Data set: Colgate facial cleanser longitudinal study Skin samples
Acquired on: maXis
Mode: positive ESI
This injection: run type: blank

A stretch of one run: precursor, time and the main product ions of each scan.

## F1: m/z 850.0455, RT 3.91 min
- Strong (over 40%): 808.003 850.044
- Medium (10 to 40%): 675.966 676.007 809.013
- Weak (up to 10%): 163.080 315.232 320.913 327.130 543.953

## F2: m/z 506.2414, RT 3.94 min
- Strong (over 40%): 309.145
- Medium (10 to 40%): 107.045 127.073 137.064 161.065 197.096 235.129 261.109 310.147 506.239

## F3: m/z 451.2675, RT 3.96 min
- Strong (over 40%): 451.269
- Medium (10 to 40%): 449.259
- Weak (up to 10%): 163.077 179.104 223.127 251.116 259.146 335.171 431.307 433.266

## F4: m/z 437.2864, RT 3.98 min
- Strong (over 40%): 437.287
- Medium (10 to 40%): 435.228 435.273
- Weak (up to 10%): 167.071 210.081 233.158 277.162 357.219 402.307 419.296

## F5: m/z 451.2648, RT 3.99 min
- Strong (over 40%): 449.252 451.261
- Medium (10 to 40%): 335.182 433.258
- Weak (up to 10%): 95.046 127.103 159.117 393.223 395.285 449.200

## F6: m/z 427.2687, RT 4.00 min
- Strong (over 40%): 427.271
- Medium (10 to 40%): 91.054 137.100 163.081 211.134 241.130 267.166 278.103 393.231 425.214

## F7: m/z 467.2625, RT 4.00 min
- Strong (over 40%): 251.123 465.245 467.263
- Medium (10 to 40%): 158.087 161.059 233.117 249.106 252.138 265.140 291.169

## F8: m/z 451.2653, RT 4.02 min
- Strong (over 40%): 451.268
- Medium (10 to 40%): 335.180 393.230 433.263 449.243
- Weak (up to 10%): 81.069 107.048 251.122 336.191 377.200

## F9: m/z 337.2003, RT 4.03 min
- Strong (over 40%): 337.197
- Medium (10 to 40%): 135.115 137.060 142.098 191.067 211.091 261.108 317.243 335.175 335.224

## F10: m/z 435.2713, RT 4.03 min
- Strong (over 40%): 435.269
- Medium (10 to 40%): 433.260
- Weak (up to 10%): 225.098 251.129 291.198 335.187 399.226 415.263 433.181 433.224

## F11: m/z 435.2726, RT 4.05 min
- Strong (over 40%): 435.272
- Medium (10 to 40%): 433.223 433.252
- Weak (up to 10%): 167.070 171.103 213.111 221.081 231.124 245.136 417.222

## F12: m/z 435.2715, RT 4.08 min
- Strong (over 40%): 435.274
- Medium (10 to 40%): 433.254
- Weak (up to 10%): 167.080 181.083 251.167 293.170 335.183 401.220 407.114 417.255

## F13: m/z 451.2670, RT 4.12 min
- Strong (over 40%): 451.267
- Medium (10 to 40%): 251.130 309.172 449.249
- Weak (up to 10%): 195.098 209.081 262.128 271.172 336.189 433.258

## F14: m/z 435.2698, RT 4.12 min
- Strong (over 40%): 435.271
- Medium (10 to 40%): 433.258
- Weak (up to 10%): 184.080 225.144 227.169 231.121 319.164 377.206 401.224 433.223

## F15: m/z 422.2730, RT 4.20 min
- Strong (over 40%): 149.099 165.055 189.109 197.122 227.123 237.108 331.181 337.162 387.243 420.244

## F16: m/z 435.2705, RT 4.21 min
- Strong (over 40%): 435.265
- Medium (10 to 40%): 433.255
- Weak (up to 10%): 141.060 167.072 223.092 239.156 271.147 375.200 417.263 433.223

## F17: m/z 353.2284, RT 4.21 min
- Strong (over 40%): 353.228
- Medium (10 to 40%): 137.095 301.220 351.175 351.218
- Weak (up to 10%): 129.093 147.113 162.105 167.109 175.124

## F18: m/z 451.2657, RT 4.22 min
- Strong (over 40%): 449.249 451.266
- Medium (10 to 40%): 125.095 200.036 249.098 391.235 432.287 433.250 434.248 449.213

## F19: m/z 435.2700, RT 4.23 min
- Strong (over 40%): 435.265
- Medium (10 to 40%): 177.053 181.048 181.082 208.080 209.075 226.080 279.161 417.252 433.255

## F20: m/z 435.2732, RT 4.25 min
- Strong (over 40%): 226.088 433.255 435.268
- Medium (10 to 40%): 191.071 208.073 227.135 245.138 249.151 415.246 418.165

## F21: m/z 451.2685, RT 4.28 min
- Strong (over 40%): 245.137 415.230 449.255
- Medium (10 to 40%): 125.096 189.111 207.098 227.136 228.129 246.138 397.212

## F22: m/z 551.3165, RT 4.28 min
- Strong (over 40%): 247.131 335.189 549.297 551.319
- Medium (10 to 40%): 143.106 153.057 163.076 309.156 333.170 461.271

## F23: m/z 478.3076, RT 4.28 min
- Strong (over 40%): 137.068 165.052 171.070 217.126 235.135 261.117 443.264 475.266 476.278 478.305

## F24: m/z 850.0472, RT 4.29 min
- Strong (over 40%): 808.005
- Medium (10 to 40%): 137.067 207.065 309.114 675.989 695.987 809.022
- Weak (up to 10%): 183.057 193.084 227.932

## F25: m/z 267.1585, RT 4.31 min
- Strong (over 40%): 123.085 149.094 165.092 171.093 210.119 249.115 251.170

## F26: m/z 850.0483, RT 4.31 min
- Strong (over 40%): 808.003
- Medium (10 to 40%): 167.067 563.979 675.986 808.995 850.048
- Weak (up to 10%): 221.110 309.976 635.979 655.979

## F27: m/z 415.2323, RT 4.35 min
- Strong (over 40%): 227.130 415.237
- Medium (10 to 40%): 125.094 181.048 189.108 191.069 379.253 381.224 398.222 413.266

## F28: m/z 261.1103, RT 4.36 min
- Strong (over 40%): 261.112
- Medium (10 to 40%): 189.093
- Weak (up to 10%): 95.080 112.080 153.084 209.150 219.140

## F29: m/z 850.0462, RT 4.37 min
- Strong (over 40%): 807.998
- Medium (10 to 40%): 179.071 207.065 273.079 317.943 467.267 808.993 850.049
- Weak (up to 10%): 193.093 448.199

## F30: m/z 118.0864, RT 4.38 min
- Strong (over 40%): 118.085
- Medium (10 to 40%): 118.123
- Weak (up to 10%): 118.108 118.317 118.341

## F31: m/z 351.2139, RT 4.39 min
- Strong (over 40%): 351.213
- Medium (10 to 40%): 283.021 349.230
- Weak (up to 10%): 121.101 177.130 201.111 261.077 279.232 333.210 335.223

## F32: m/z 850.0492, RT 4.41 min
- Strong (over 40%): 807.997
- Medium (10 to 40%): 471.950 675.969 809.992
- Weak (up to 10%): 177.090 543.953 563.958 655.965 662.202 809.013

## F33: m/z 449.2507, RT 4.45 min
- Strong (over 40%): 449.250
- Medium (10 to 40%): 93.067 95.085 167.066 268.089 280.129 295.182 335.174 447.236 447.274

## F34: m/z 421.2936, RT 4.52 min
- Strong (over 40%): 421.293
- Medium (10 to 40%): 404.239 419.239 419.274
- Weak (up to 10%): 121.063 141.090 189.131 330.220 403.281 419.196

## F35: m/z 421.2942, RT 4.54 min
- Strong (over 40%): 421.291
- Medium (10 to 40%): 361.238 403.280 419.273
- Weak (up to 10%): 109.065 205.120 233.205 362.239 419.206 419.242

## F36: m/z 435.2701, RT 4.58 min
- Strong (over 40%): 435.269
- Medium (10 to 40%): 319.186 433.258
- Weak (up to 10%): 105.072 245.136 317.182 377.226 401.253 420.281 433.218

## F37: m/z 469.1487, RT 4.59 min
- Strong (over 40%): 469.144
- Medium (10 to 40%): 183.102 467.258
- Weak (up to 10%): 97.099 155.086 195.141 227.154 246.118 301.192 356.171

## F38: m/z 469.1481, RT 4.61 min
- Strong (over 40%): 469.146
- Medium (10 to 40%): 467.253
- Weak (up to 10%): 205.119 247.078 247.171 269.107 279.161 466.240 467.170 467.296

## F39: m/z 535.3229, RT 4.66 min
- Strong (over 40%): 533.320 535.328
- Medium (10 to 40%): 171.108 249.149 267.009 333.214 335.181 393.231 419.245 477.290

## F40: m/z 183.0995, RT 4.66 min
- Strong (over 40%): 183.098
- Medium (10 to 40%): 123.118 124.089 155.102 159.971 165.094
- Weak (up to 10%): 164.107

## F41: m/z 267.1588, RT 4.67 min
- Strong (over 40%): 267.155
- Medium (10 to 40%): 85.096 99.080 126.049 175.111 190.125 197.109 223.136
- Weak (up to 10%): 139.106 235.167

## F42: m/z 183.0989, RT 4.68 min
- Strong (over 40%): 183.101
- Medium (10 to 40%): 123.047 165.092 177.980 179.109
- Weak (up to 10%): 141.954 159.966

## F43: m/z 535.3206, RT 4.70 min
- Strong (over 40%): 533.302 535.324
- Medium (10 to 40%): 108.056 185.074 193.118 335.185 435.224 517.315 518.330 533.251

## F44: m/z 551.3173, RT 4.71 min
- Strong (over 40%): 549.308 549.382 551.323
- Medium (10 to 40%): 136.125 181.131 193.124 216.112 306.139 335.186 351.207

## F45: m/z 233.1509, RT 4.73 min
- Strong (over 40%): 233.151
- Weak (up to 10%): 176.068 187.106 193.115 205.088 215.118 215.145

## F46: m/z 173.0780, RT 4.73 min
- Strong (over 40%): 173.074
- Medium (10 to 40%): 85.101 113.093 151.993

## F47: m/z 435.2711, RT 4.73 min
- Strong (over 40%): 433.254 435.272
- Medium (10 to 40%): 163.082 174.096 203.179 227.124 227.140 333.207 417.278 433.213

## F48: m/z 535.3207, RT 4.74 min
- Strong (over 40%): 533.312 535.324
- Medium (10 to 40%): 93.069 104.106 109.064 184.073 323.112 393.220 419.246 518.322

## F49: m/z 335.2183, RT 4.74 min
- Strong (over 40%): 335.217
- Medium (10 to 40%): 295.136 317.210
- Weak (up to 10%): 115.079 157.100 189.116 190.101 198.088 333.163 333.202

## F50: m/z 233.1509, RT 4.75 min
- Strong (over 40%): 97.098 107.116 192.125 217.103

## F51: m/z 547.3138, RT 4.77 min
- Strong (over 40%): 143.105 199.095 373.222 387.206 387.236 388.203 511.292 529.298 545.307 545.352

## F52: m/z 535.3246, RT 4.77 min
- Strong (over 40%): 535.319
- Medium (10 to 40%): 181.123 211.095 245.131 393.220 419.233 499.332 518.320 533.287 533.320

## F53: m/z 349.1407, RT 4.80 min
- Strong (over 40%): 109.063 347.214 349.137
- Medium (10 to 40%): 95.044 121.100 142.084 174.134 326.931 332.222 347.173

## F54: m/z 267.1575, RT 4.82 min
- Strong (over 40%): 267.155
- Medium (10 to 40%): 109.104 111.115 127.078 165.121 249.127 265.137
- Weak (up to 10%): 207.095 250.185 250.935

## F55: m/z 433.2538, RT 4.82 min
- Strong (over 40%): 433.255
- Medium (10 to 40%): 119.089 159.122 227.124 245.134 291.161 293.153 335.188 431.237 431.280

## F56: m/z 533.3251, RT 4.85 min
- Strong (over 40%): 183.097 184.076 345.231 355.207 373.221 374.219 515.321 516.311 531.283
- Medium (10 to 40%): 175.093

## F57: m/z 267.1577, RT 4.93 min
- Strong (over 40%): 95.084 141.095 168.070 182.118 211.122 233.232 251.209 265.216
- Medium (10 to 40%): 119.079

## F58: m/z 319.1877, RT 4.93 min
- Strong (over 40%): 319.184
- Medium (10 to 40%): 190.089 204.107 205.119 231.176 257.043 259.164 278.086 289.104 317.180

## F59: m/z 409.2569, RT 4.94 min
- Strong (over 40%): 409.259
- Medium (10 to 40%): 228.133 265.154 375.252 393.266
- Weak (up to 10%): 127.072 177.129 178.131 407.202 407.246

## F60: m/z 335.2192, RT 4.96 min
- Strong (over 40%): 335.218
- Medium (10 to 40%): 235.131 333.201
- Weak (up to 10%): 107.081 125.026 149.056 171.100 233.116 239.185 300.203
